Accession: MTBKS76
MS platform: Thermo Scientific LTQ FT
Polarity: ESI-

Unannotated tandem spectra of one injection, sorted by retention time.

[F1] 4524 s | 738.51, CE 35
strong (>30%): 279.25
medium (5-30%): 476.17 280.34
weak (<5%): 477.20

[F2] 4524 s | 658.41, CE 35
strong (>30%): 599.35 279.30 199.05
medium (5-30%): 476.14 589.92 280.27 477.21
weak (<5%): 200.18 588.55 612.65 590.94 611.72 396.14 614.17 613.25 640.49

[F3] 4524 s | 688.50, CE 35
strong (>30%): 641.54 642.52
medium (5-30%): 253.13 281.16 255.11
weak (<5%): 452.23 254.10

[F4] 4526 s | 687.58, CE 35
strong (>30%): 641.51
medium (5-30%): 253.25 642.52 255.31
weak (<5%): 281.29

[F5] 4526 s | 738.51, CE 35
strong (>30%): 279.21
medium (5-30%): 476.14 280.22
weak (<5%): 477.25 504.24 458.30

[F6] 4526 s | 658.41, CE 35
strong (>30%): 599.24 279.24 199.07
medium (5-30%): 476.18 589.85 612.98 590.81 280.36
weak (<5%): 477.27 611.72 200.11 588.66 610.68

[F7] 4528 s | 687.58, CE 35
strong (>30%): 641.50
medium (5-30%): 253.14 642.57
weak (<5%): 255.21 281.28 452.23

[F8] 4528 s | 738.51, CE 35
strong (>30%): 279.19
medium (5-30%): 280.19 476.19
weak (<5%): 477.30

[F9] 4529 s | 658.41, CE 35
strong (>30%): 599.35 279.15
medium (5-30%): 199.16 476.20 590.00 590.82 613.24 611.09
weak (<5%): 280.34 588.55 200.19 612.12 477.26

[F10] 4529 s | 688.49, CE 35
strong (>30%): 641.55 642.53
medium (5-30%): 253.12
weak (<5%): 255.22 281.17 452.21

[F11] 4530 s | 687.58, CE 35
strong (>30%): 641.51
medium (5-30%): 253.17 642.62
weak (<5%): 255.26 281.14 452.27

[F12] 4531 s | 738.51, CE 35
strong (>30%): 279.16
medium (5-30%): 280.24 476.13
weak (<5%): 477.24
